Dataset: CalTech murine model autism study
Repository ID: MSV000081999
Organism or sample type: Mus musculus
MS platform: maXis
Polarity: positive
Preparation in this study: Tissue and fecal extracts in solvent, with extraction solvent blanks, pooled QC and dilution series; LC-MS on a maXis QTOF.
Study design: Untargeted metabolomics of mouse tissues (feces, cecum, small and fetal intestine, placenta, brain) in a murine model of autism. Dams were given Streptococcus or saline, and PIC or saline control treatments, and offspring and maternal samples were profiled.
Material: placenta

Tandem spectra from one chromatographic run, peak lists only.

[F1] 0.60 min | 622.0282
Ion m/z	rel_int (%)
622.0319	100
540.0104	13
475.9933	5
455.9936	5
393.9666	4
321.2148	4
319.0265	4
289.9450	7
287.9576	4
269.9798	5
248.9204	3
245.9122	3
212.9188	6
204.0912	3

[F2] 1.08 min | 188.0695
Ion m/z	rel_int (%)
188.0679	100
181.9503	32
166.9973	9
163.9652	13
163.9401	8
160.0989	9
146.9594	14
143.1170	11
141.1019	10
136.9539	10
132.1002	6
118.0853	7
113.9654	11
100.9731	12

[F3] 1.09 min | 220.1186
Ion m/z	rel_int (%)
220.1171	100
202.1078	21
202.0494	16
195.9847	9
191.0308	11
185.0338	9
176.0848	8
176.0286	10
156.0037	10
125.0962	8
116.0699	10
116.0364	17
115.0513	7
90.0545	12

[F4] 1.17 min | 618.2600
Ion m/z	rel_int (%)
618.2617	36
601.2560	23
600.2493	88
439.1997	5
438.1949	21
277.1471	9
276.1431	100
258.1349	21
231.1425	5
230.1364	10
212.1318	5
210.1125	6
132.1040	8
127.0377	5

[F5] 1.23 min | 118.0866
Ion m/z	rel_int (%)
118.0855	100
82.0394	9

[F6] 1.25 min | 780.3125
Ion m/z	rel_int (%)
780.3077	94
764.3314	10
762.3484	13
762.3013	22
693.9754	11
439.2036	9
438.2005	28
277.1409	10
276.1423	100
258.1334	24
248.1522	12
230.1399	16
220.0772	9
210.1039	9

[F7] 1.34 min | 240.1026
Ion m/z	rel_int (%)
240.1010	100
221.1545	5
218.9590	5
212.0744	5
202.0856	7
199.9545	5
196.1110	20
193.0772	6
177.0794	9
176.9793	10
157.0681	6
151.0377	6
142.0884	5
140.0640	8

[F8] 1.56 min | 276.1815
Ion m/z	rel_int (%)
276.1808	100
260.1609	15
234.9448	9
229.0289	10
211.1172	11
209.1063	9
199.0984	18
146.9987	9
146.0165	9
144.1048	16
116.0702	9
115.0778	11
112.9244	8
85.0301	21

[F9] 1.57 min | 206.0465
Ion m/z	rel_int (%)
194.0786	8
189.0755	24
189.0417	7
188.0721	100
188.0411	9
170.0616	8
160.0265	12
146.0647	17
144.0719	8
143.9733	8
131.0033	13
118.0514	8
117.0646	12
100.0230	19

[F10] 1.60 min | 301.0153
Ion m/z	rel_int (%)
301.0196	52
272.0295	10
223.0596	22
221.0584	100
204.0324	17
187.0913	9
186.0891	21
185.0815	10
175.0524	14
169.0952	9
165.9740	10
146.0829	10
140.0842	11
84.0828	10

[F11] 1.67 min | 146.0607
Ion m/z	rel_int (%)
146.0585	100
143.0358	11
140.0862	7
127.0047	8
124.0161	6
121.9633	7
118.0647	22
108.9619	7

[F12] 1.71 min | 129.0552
Ion m/z	rel_int (%)
129.0553	100
122.9804	6
114.9744	6
111.0418	8
110.9762	5
101.0519	7
92.0197	6
78.9723	8

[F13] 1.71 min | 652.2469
Ion m/z	rel_int (%)
652.2481	25
634.2413	69
629.9804	12
473.1924	16
472.1895	23
394.4764	12
310.1318	100
301.9881	10
292.1206	19
265.1273	15
249.0649	10
166.0899	22
145.0472	9
132.0804	25

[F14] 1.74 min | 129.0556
Ion m/z	rel_int (%)
129.0544	100
101.0592	14
100.9920	9

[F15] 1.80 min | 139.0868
Ion m/z	rel_int (%)
139.0893	100
132.9977	9
127.0528	11
121.0770	15
110.0790	8
109.0784	8

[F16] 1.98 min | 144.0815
Ion m/z	rel_int (%)
144.0811	100
142.0636	6
138.9863	7
132.0394	10
125.9868	5
118.0682	4
113.9647	7
112.1087	5
102.9716	5
102.0936	5
86.0949	14

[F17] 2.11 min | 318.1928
Ion m/z	rel_int (%)
318.1907	100
289.1407	11
274.9832	10
272.0636	11
267.0966	11
249.9853	11
224.9384	9
188.0703	11
187.0759	11
175.8057	12
124.0057	13
115.0755	17
97.0650	10
86.0968	11

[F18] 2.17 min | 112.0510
Ion m/z	rel_int (%)
112.0499	100
108.5144	16
99.5322	12

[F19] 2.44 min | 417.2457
Ion m/z	rel_int (%)
417.2474	100
414.8846	9
371.6576	9
310.9428	8
299.0750	9
271.1758	8
249.8973	8
185.0600	11
175.1166	16
157.1283	7
136.0632	10
127.1500	9
112.0560	8
110.0744	8

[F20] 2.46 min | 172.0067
Ion m/z	rel_int (%)
172.0060	100
167.9581	12
162.0005	4
153.0371	8
150.0156	21
135.0327	11
132.9639	6
130.0881	7
128.0490	6
128.0166	8
99.9890	6
95.0877	5

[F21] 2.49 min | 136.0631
Ion m/z	rel_int (%)
136.0608	100
122.0364	5
120.0397	10
119.0332	7

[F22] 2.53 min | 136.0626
Ion m/z	rel_int (%)
136.0614	100
119.0366	6
116.9968	5

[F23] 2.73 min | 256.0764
Ion m/z	rel_int (%)
237.0232	10
230.1281	4
209.1432	4
199.0607	7
190.0609	7
184.9879	8
178.0146	6
175.9972	7
160.9053	5
145.0235	6
143.0033	5
139.0596	11
113.0559	7
112.0502	100

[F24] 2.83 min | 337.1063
Ion m/z	rel_int (%)
337.1027	100
288.1983	12
281.0783	11
261.9561	10
252.9739	11
245.0597	11
232.1180	15
231.0957	11
217.0152	10
205.0987	13
200.9993	14
130.0822	12
115.0589	10
105.9561	10

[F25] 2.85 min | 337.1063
Ion m/z	rel_int (%)
337.1058	100
335.1692	14
320.0975	12
305.0357	11
278.0832	11
230.9972	12
225.9845	15
182.0271	12
181.0333	14
179.0201	18
178.0409	11
175.0618	12
163.1137	11
131.0040	11

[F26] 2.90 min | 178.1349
Ion m/z	rel_int (%)
178.1344	100
166.0076	7
150.9525	6
150.0543	12
149.0122	14
130.9995	9
119.0523	7
102.9707	5

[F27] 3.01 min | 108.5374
Ion m/z	rel_int (%)
106.6820	10
106.5828	5
106.3692	6
98.5119	100
96.0100	14
76.3036	4

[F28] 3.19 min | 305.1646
Ion m/z	rel_int (%)
303.0941	85
294.8422	70
292.1389	60
291.8055	60
274.8039	100
263.0536	66
249.1677	77
248.0135	62
217.0310	60
190.0562	64
146.1054	64
133.1138	62
112.9568	68
86.0956	98

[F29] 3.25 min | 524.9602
Ion m/z	rel_int (%)
524.9559	100
516.9741	8
512.2605	8
497.8803	10
476.2740	7
453.9189	18
301.1699	9
230.1516	7
215.1376	10
187.1431	10
175.1210	12
171.1172	10
129.1024	11
102.0549	20

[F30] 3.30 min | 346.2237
Ion m/z	rel_int (%)
346.2207	100
296.1362	9
284.1693	9
238.1589	10
212.1219	11
136.0623	11
131.0812	8
129.1068	8
120.0835	18
113.0570	9
93.0418	8
87.0568	12
86.0963	16
85.0314	12

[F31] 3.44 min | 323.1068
Ion m/z	rel_int (%)
323.1055	59
312.1661	10
277.1224	17
262.0572	14
193.1049	10
192.1046	100
187.0527	11
183.1252	16
146.0960	52
132.0086	21
131.0483	13
129.0691	18
101.1109	9
86.0967	16

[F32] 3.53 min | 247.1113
Ion m/z	rel_int (%)
247.1100	100
230.0955	8
226.0564	9
212.0278	8
198.0460	10
183.1547	8
173.0422	8
162.0209	11
161.0094	7
155.9962	8
144.0859	38
144.0101	21
110.9757	8
86.0929	16

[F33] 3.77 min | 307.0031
Ion m/z	rel_int (%)
307.0017	100
269.0304	8
259.0817	8
257.1481	8
252.0533	7
217.0867	8
201.0250	10
193.0103	7
162.0288	9
152.0093	6
147.1171	6
128.9877	8
110.0769	6
107.0684	8

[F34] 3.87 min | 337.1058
Ion m/z	rel_int (%)
337.1020	100
335.1661	15
317.1138	15
306.1541	12
291.0225	10
275.0880	12
233.0445	13
227.0557	15
227.0126	11
210.0750	11
162.0059	10
155.0309	12
138.0589	15
89.0613	10

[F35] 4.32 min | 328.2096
Ion m/z	rel_int (%)
328.2144	100
311.1414	12
310.0521	16
259.0361	14
258.1490	14
256.0027	12
244.0335	13
234.0673	23
214.8476	19
193.9955	11
145.0375	13
132.0143	27
129.1050	13
125.0959	35

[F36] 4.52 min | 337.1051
Ion m/z	rel_int (%)
337.1034	100
335.1958	9
328.0728	8
314.0122	7
311.1972	9
304.0904	8
303.7746	7
294.0576	7
286.1467	8
265.0858	7
261.1143	7
237.0645	7
226.2037	8
95.0160	7

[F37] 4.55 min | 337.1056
Ion m/z	rel_int (%)
337.1034	100
335.1521	9
326.9525	7
299.1486	9
281.0449	8
280.0605	7
270.9059	12
249.0198	8
195.1212	7
183.0215	8
168.1366	8
149.0177	7
135.0074	8
132.0103	10

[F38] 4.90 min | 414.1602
Ion m/z	rel_int (%)
299.1393	28
294.1414	9
293.1413	94
284.1354	46
275.1302	46
254.1241	36
240.1235	21
239.1221	14
233.1183	17
226.1102	9
225.1009	16
197.1089	10
124.0256	9
122.0275	100

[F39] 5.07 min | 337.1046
Ion m/z	rel_int (%)
337.1052	100
335.2400	9
318.1800	11
314.1480	11
298.6716	9
289.0411	11
280.9326	9
253.1273	9
249.1189	18
241.1532	12
183.9784	11
145.0995	10
120.0814	8
91.0536	8

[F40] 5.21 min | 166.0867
Ion m/z	rel_int (%)
166.0854	100
151.0670	17
143.9940	17
142.9742	8
130.0376	10
125.9869	15
123.0689	11
120.9790	8
119.0881	8
102.9707	13
84.9603	28

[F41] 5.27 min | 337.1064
Ion m/z	rel_int (%)
337.1084	100
315.7466	8
313.1296	7
307.1004	7
294.8573	10
287.0343	8
285.0659	8
233.0668	9
215.9867	9
211.0166	7
202.1274	8
149.0591	8
143.0876	7
125.0517	9

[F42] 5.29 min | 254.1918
Ion m/z	rel_int (%)
254.1893	100
245.0805	17
227.0366	9
224.1413	64
212.1411	11
210.9851	9
210.1270	9
209.1115	11
200.0426	16
177.0125	12
176.9837	10
162.0600	14
140.0239	12
116.0543	13

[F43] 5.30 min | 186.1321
Ion m/z	rel_int (%)
186.1286	59
181.1281	25
164.0636	7
163.1164	100
162.9750	9
146.9608	10
144.9896	7
143.0140	8
132.9733	8
121.0340	9
120.0253	10
113.9602	7
112.1401	9
111.1156	7

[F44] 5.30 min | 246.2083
Ion m/z	rel_int (%)
246.2094	100
223.0211	5
203.9826	6
200.1013	5
195.0847	5
170.9263	4
154.1003	5
135.0832	6
134.0821	59
116.0577	6
115.0786	5
112.9913	4
95.0805	6
80.9480	5

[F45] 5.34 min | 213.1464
Ion m/z	rel_int (%)
213.1473	100
195.0138	8
182.1150	6
172.9565	6
166.0858	17
158.9886	6
152.0446	8
149.9435	7
143.9956	14
143.0096	8
127.1027	6
125.9906	6
125.9504	6
123.0814	6

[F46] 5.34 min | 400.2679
Ion m/z	rel_int (%)
390.1371	92
389.0216	100
364.9550	72
328.9543	97
309.0388	83
264.0414	83
235.0225	100
223.1025	67
220.8651	75
201.1029	72
171.0683	67
161.1321	100
153.1353	94
137.0564	86

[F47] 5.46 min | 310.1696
Ion m/z	rel_int (%)
310.1705	50
264.0219	13
263.1320	12
255.0424	25
253.9925	15
250.0611	13
239.0434	21
224.0836	13
203.0224	17
199.0435	13
198.0470	92
195.1167	13
187.0059	14
138.0209	100

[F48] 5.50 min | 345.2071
Ion m/z	rel_int (%)
345.2106	100
343.2062	10
301.1735	11
281.1896	14
278.9975	10
273.0257	9
266.9701	10
238.9777	10
237.7665	10
237.0002	9
171.1211	17
169.1033	9
148.0714	15
121.0661	9

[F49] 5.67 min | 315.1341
Ion m/z	rel_int (%)
315.1328	60
298.1285	15
297.1204	24
287.1356	39
269.1298	19
256.1140	17
255.1568	16
255.1156	100
240.0856	35
225.1117	22
211.0970	31
189.1041	15
149.0606	19
85.0320	27

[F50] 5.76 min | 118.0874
Ion m/z	rel_int (%)
118.0872	100
109.3826	8
92.1000	4

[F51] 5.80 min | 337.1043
Ion m/z	rel_int (%)
337.1031	100
335.2191	14
325.0927	13
268.9751	12
265.0749	11
250.9826	11
225.1043	12
215.0208	16
204.9721	12
193.0622	11
130.0441	13
123.0474	16
121.1016	10
101.0571	11

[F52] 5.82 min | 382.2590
Ion m/z	rel_int (%)
382.2573	100
376.1211	10
329.1611	13
322.0446	13
274.3151	14
274.1155	13
229.9683	10
204.0586	14
164.0610	11
161.1376	11
133.1026	13
109.1003	14
95.0497	11
85.0291	12

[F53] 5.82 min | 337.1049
Ion m/z	rel_int (%)
337.1051	100
335.2193	35
335.1290	12
319.1856	16
299.2050	20
285.0903	12
267.0413	12
256.0032	15
246.1861	12
227.0385	12
202.9967	37
193.0888	14
162.0259	12
138.0961	16

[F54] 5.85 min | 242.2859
Ion m/z	rel_int (%)
242.2826	100
203.0988	8
202.9422	11
195.1229	6
187.0641	10
186.2286	14
184.2128	11
161.0635	9
143.1590	14
142.1591	37
112.0761	12
105.0335	11
98.9808	8
80.9488	11

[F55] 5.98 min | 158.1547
Ion m/z	rel_int (%)
158.1525	100
139.1123	5
125.0029	15
121.0345	7
113.0228	9
112.0278	9
97.0963	10

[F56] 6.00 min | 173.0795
Ion m/z	rel_int (%)
173.0790	100
150.0833	15
150.0164	57
149.9383	34
132.0036	7
131.9718	7
131.9291	11
107.0889	12
101.9673	7

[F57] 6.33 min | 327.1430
Ion m/z	rel_int (%)
327.1411	100
289.1732	10
285.1407	10
282.0846	11
281.1358	8
276.1470	7
259.9886	10
255.0178	9
240.1358	9
198.9976	7
191.0198	8
177.0919	9
175.0182	13
95.0868	9

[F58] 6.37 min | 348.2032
Ion m/z	rel_int (%)
331.1711	10
285.9605	9
282.9607	10
256.0506	9
226.2139	8
203.0130	9
200.1079	8
192.9823	9
182.9706	10
162.9228	11
157.1248	8
136.9332	8
113.0599	100
104.1067	10

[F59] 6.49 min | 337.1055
Ion m/z	rel_int (%)
337.1023	100
335.2195	17
330.1992	12
317.2292	11
307.0417	15
303.6681	15
289.2143	11
279.0126	14
273.1115	13
224.9665	16
224.1187	11
149.0126	31
142.0666	12
125.0991	12

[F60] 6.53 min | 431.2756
Ion m/z	rel_int (%)
431.2785	100
429.2872	4
429.2163	5
428.9583	6
407.1816	4
384.1330	3
380.1640	4
356.2596	4
343.7915	4
291.9819	3
277.1793	6
207.9722	4
161.1325	4
135.0032	3

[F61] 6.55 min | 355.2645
Ion m/z	rel_int (%)
355.2613	100
245.1485	11
243.1742	8
211.1474	12
197.0464	10
192.7816	10
187.1442	11
171.1228	13
147.1192	10
144.1052	9
142.0820	9
139.0783	11
131.0851	18
107.0851	13

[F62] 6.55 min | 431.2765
Ion m/z	rel_int (%)
431.2784	100
429.2308	25
409.0822	10
386.1516	9
367.0455	11
355.2788	12
353.8995	9
317.1458	11
312.9930	12
301.2582	9
278.1364	8
259.1330	9
197.1348	11
183.9617	9

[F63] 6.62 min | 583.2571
Ion m/z	rel_int (%)
583.2607	100
581.4075	9
567.3262	6
566.3342	5
562.3900	8
524.2453	5
521.6662	6
306.1058	5
301.1631	5
298.1242	11
297.1236	32
209.1081	5
184.0756	18
125.0018	4

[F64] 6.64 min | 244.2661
Ion m/z	rel_int (%)
244.2627	100
226.1471	9
210.0173	11
196.0032	14
181.0023	11
179.9494	9
129.0612	10

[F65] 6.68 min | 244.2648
Ion m/z	rel_int (%)
244.2632	100
231.0836	20
228.9942	15
226.2461	18
225.0077	12
207.1255	16
203.0065	17
202.9437	11
185.0166	15
181.0135	12
172.9495	13
163.0025	12
123.0521	15
85.1041	10

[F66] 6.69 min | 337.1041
Ion m/z	rel_int (%)
337.1071	100
317.2172	14
270.1270	11
265.9937	14
264.9495	14
261.0166	12
254.9965	12
246.2293	11
229.1149	14
216.9801	12
193.0774	13
177.0929	12
162.0919	13
85.0278	13

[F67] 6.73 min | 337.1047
Ion m/z	rel_int (%)
337.1080	100
335.2192	33
317.2092	24
317.1871	11
310.1115	11
297.8428	17
280.0333	11
242.0116	11
219.1910	15
207.1024	9
181.1250	14
133.0618	12
124.1180	10
91.0532	9

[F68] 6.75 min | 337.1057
Ion m/z	rel_int (%)
337.1017	92
335.2196	27
335.1599	14
317.2132	100
299.7395	20
299.1965	16
270.0109	14
239.0353	12
237.1621	12
201.1236	16
185.0958	15
163.0869	13
157.1067	15
131.0059	14

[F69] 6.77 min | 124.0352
Ion m/z	rel_int (%)
113.9630	41
80.0486	100

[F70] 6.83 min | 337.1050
Ion m/z	rel_int (%)
337.1031	100
335.2191	16
335.1701	13
319.1699	9
305.0934	11
279.0908	13
262.9879	10
239.1430	14
232.0458	11
183.9706	10
169.0262	10
163.0580	10
159.1151	9
149.1333	10

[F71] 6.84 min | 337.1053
Ion m/z	rel_int (%)
337.1062	100
335.2422	8
334.1823	13
313.2030	16
306.9081	9
301.1338	8
282.2495	9
265.8970	9
244.9204	10
231.0196	8
203.0150	8
174.1435	10
152.0102	10
126.0991	10

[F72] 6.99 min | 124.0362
Ion m/z	rel_int (%)
124.0389	100
122.0246	34
120.0318	34
80.0487	69

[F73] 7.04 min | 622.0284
Ion m/z	rel_int (%)
622.0300	100
540.0137	9
488.7256	4
486.8889	4
475.9990	7
393.9682	5
358.9977	4
331.9472	5
329.9621	6
289.9467	8
246.9247	3
243.9460	4
120.0787	4
102.0603	5

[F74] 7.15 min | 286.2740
Ion m/z	rel_int (%)
286.2730	93
269.2679	11
268.2629	100
240.1350	3
231.0081	4
229.1162	3
118.0856	4
112.9921	3
100.0758	7

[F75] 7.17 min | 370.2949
Ion m/z	rel_int (%)
370.2922	100
315.0775	10
309.0760	6
274.9759	9
270.9774	6
252.9126	8
200.0730	7
170.9899	5
167.1621	9
147.0833	6
139.0746	7
112.1307	6
111.1184	7
107.0872	6

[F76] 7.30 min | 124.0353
Ion m/z	rel_int (%)
124.0367	100
76.1090	73

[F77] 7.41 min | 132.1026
Ion m/z	rel_int (%)
132.1001	71
112.0325	7
112.0185	7
87.0980	6
86.0973	100

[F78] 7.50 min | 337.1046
Ion m/z	rel_int (%)
337.1038	100
335.2202	9
309.1299	6
301.7979	7
299.2054	7
291.1538	7
290.1226	5
252.0875	6
249.9823	5
233.1225	5
169.1019	6
157.0864	5
137.0589	6
133.1007	7

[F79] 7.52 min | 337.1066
Ion m/z	rel_int (%)
337.1047	100
335.2138	19
312.0046	8
311.0598	8
301.0530	8
267.7355	8
267.2891	12
198.2266	9
179.0285	7
177.0918	9
98.9853	7
97.0638	8
88.8729	9
79.0531	10

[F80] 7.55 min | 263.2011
Ion m/z	rel_int (%)
263.1981	100
207.1454	15
203.1757	13
203.1454	12
201.1648	13
193.1205	19
189.1301	13
175.1108	10
147.1128	22
135.0838	19
133.1065	12
95.0855	14
93.0692	13
81.0687	16

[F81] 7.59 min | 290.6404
Ion m/z	rel_int (%)
266.0903	40
255.1265	30
254.1246	38
243.1706	35
211.9958	29
199.9741	41
189.1224	34
184.0762	90
174.9884	30
163.0195	35
136.9316	100
104.1006	50
89.0624	33
86.0963	32

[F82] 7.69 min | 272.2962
Ion m/z	rel_int (%)
272.2988	100
258.0362	8
256.0066	25
232.9268	10
225.0401	8
218.0663	10
207.2049	15
206.0710	11
205.0539	11
180.0190	10
172.0111	8
136.0583	10
136.0048	7
97.1007	9

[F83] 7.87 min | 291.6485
Ion m/z	rel_int (%)
278.9183	14
277.1801	12
240.1014	100
240.0652	13
228.9782	12
216.9801	18
186.0688	16
185.0763	12
184.0753	87
151.0984	17
125.0019	17
104.1080	22
88.0425	38
86.0985	18

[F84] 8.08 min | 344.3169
Ion m/z	rel_int (%)
344.3135	100
342.2312	19
324.6511	12
313.6710	12
313.1076	11
308.1134	13
300.2914	27
292.9758	10
283.2802	10
282.2812	18
282.2592	15
187.0094	11
88.0675	12
85.0319	12

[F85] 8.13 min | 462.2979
Ion m/z	rel_int (%)
462.2981	100
460.3426	8
426.5235	9
413.9777	10
410.6700	13
340.8542	9
308.2975	11
290.2839	31
283.1180	10
247.2495	9
235.1491	9
221.0825	9
209.0263	9
198.0526	11

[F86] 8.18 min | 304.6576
Ion m/z	rel_int (%)
244.8799	58
240.0992	100
228.9897	51
228.9429	87
220.9951	52
216.9754	57
198.9722	57
197.0477	49
184.0725	60
154.9429	51
149.0140	72
136.9333	82
104.1086	79
86.1074	67

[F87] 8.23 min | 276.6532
Ion m/z	rel_int (%)
256.0246	45
254.9903	47
209.1546	45
184.0737	100
177.1514	55
173.0853	39
169.0529	41
161.8909	53
133.0928	62
128.0660	47
123.1191	39
104.1066	53
95.0818	73
81.0713	42

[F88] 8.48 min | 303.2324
Ion m/z	rel_int (%)
303.2301	84
290.1651	100
286.2276	28
271.9613	26
269.1501	48
258.2321	28
240.1049	26
191.1145	35
184.0758	68
167.0421	44
153.0905	29
149.1007	26
136.9327	39
131.0895	69

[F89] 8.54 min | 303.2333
Ion m/z	rel_int (%)
303.2324	100
285.2203	21
278.9904	23
267.2139	19
173.1357	32
147.1176	25
145.1017	23
132.0298	20
131.0806	30
129.0681	23
119.0856	23
117.0702	23
115.0553	19
112.9968	23

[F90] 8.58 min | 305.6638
Ion m/z	rel_int (%)
305.6669	100
245.8725	8
238.9150	7
233.1964	9
233.0381	7
228.9707	7
216.9791	7
210.9685	9
198.9715	8
184.0753	36
167.0442	7
157.1013	8
133.0627	8
104.1097	13

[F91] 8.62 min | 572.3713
Ion m/z	rel_int (%)
572.3687	100
554.6290	5
523.9629	6
518.0855	5
410.1776	5
342.9102	6
255.9779	6
218.2033	6
186.9733	5
184.0737	56
166.0286	5
125.0001	7
119.0885	11
104.1090	30
